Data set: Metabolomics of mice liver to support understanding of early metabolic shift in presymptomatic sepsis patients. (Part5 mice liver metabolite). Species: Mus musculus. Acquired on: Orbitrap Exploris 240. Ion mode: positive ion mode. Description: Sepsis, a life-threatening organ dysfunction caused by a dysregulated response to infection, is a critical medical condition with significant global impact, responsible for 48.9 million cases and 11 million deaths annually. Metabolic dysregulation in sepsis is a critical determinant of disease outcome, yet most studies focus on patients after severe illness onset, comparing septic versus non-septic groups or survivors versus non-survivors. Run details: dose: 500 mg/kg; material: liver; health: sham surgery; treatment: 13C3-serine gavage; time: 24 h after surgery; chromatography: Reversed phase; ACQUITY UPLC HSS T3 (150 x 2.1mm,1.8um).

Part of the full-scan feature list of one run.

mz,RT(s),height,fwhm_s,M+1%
345.213,393,1.1e6,3,-
565.798,393,6.3e5,3,75
503.325,393,5.8e5,3,-
553.014,393,5.2e5,3,-
256.166,393,4.8e5,3,-
510.755,393,4.2e5,2,-
528.630,393,3.4e5,3,-
367.195,393,3.4e5,3,-
688.404,393,2.8e5,3,-
463.759,393,2.7e5,3,-
634.981,393,1.7e5,5,-
705.385,393,1.6e5,4,-
478.272,394,1.4e6,3,53
488.308,394,4.7e5,3,-
334.177,394,4.7e5,4,-
364.227,394,4.1e5,3,-
638.054,394,3.3e5,3,120
690.381,394,3.0e5,3,-
578.359,395,1.9e6,3,66
781.403,395,1.7e6,3,75
620.338,395,7.0e5,3,51
438.725,395,6.2e5,3,-
598.357,395,6.1e5,3,-
132.102,395,5.8e5,3,-
509.201,395,5.5e5,3,-
487.219,395,5.1e5,3,-
332.218,395,4.9e5,3,-
253.152,395,4.5e5,3,-
326.148,395,3.4e5,3,-
740.392,395,2.7e5,3,-
223.154,395,2.5e5,12,-
201.123,395,1.8e5,5,-
260.161,395,1.5e6,4,-
383.723,395,1.4e6,3,11
603.848,395,1.2e6,3,60
282.143,395,8.7e5,3,-
371.235,395,8.2e5,3,-
874.830,395,6.9e5,3,-
875.032,395,5.2e5,3,-
799.804,395,4.5e5,3,-
697.705,395,4.0e5,3,-
875.231,395,3.8e5,3,-
729.194,395,3.8e5,3,-
689.030,395,3.8e5,3,99
800.004,395,3.7e5,2,-
647.832,395,3.6e5,3,-
698.374,395,3.5e5,3,-
875.431,395,3.0e5,3,-
130.086,395,2.8e5,8,-
900.442,395,2.6e5,3,-
800.204,395,2.4e5,5,-
846.467,396,1.6e6,3,90
302.207,396,1.4e6,3,20
472.325,396,1.4e6,3,-
797.201,396,1.2e6,3,-
797.000,396,1.2e6,3,-
511.347,396,1.2e6,3,-
796.800,396,9.6e5,3,-
324.190,396,8.4e5,3,-
797.401,396,7.0e5,3,-
558.832,396,6.9e5,3,-
580.370,396,5.2e5,3,-
171.113,396,4.8e5,5,-
836.694,396,3.7e5,3,-
283.142,396,3.7e5,3,-
489.774,396,3.5e5,3,-
797.602,396,3.3e5,3,-
664.334,396,3.0e5,3,-
614.375,396,2.7e5,3,-
346.234,396,2.5e5,6,-
788.410,396,2.3e5,3,-
607.369,397,1.7e6,3,110
358.174,397,1.5e6,3,-
368.161,397,1.4e6,3,-
574.319,397,1.1e6,3,63
256.166,397,1.0e6,3,-
331.989,397,9.7e5,3,83
296.158,397,9.5e5,3,-
522.340,397,8.3e5,3,56
524.003,397,7.9e5,3,102
503.261,397,5.0e5,3,-
492.269,397,4.9e5,3,60
247.144,397,4.7e5,3,-
490.287,397,4.5e5,3,-
497.480,397,4.2e5,3,77
288.192,397,4.1e5,5,-
512.293,397,3.0e5,5,-
858.453,397,2.8e5,4,-
704.384,397,2.7e5,3,-
786.003,397,2.5e5,3,-
495.329,397,1.8e6,3,-
449.040,397,1.7e6,3,-
449.441,397,1.6e6,3,-
413.755,397,1.0e6,3,53
566.544,397,8.2e5,2,-
566.795,397,7.5e5,2,41
755.387,397,5.0e5,3,-
398.231,397,3.2e5,3,-
710.054,397,3.1e5,3,101
568.346,397,2.8e5,3,-
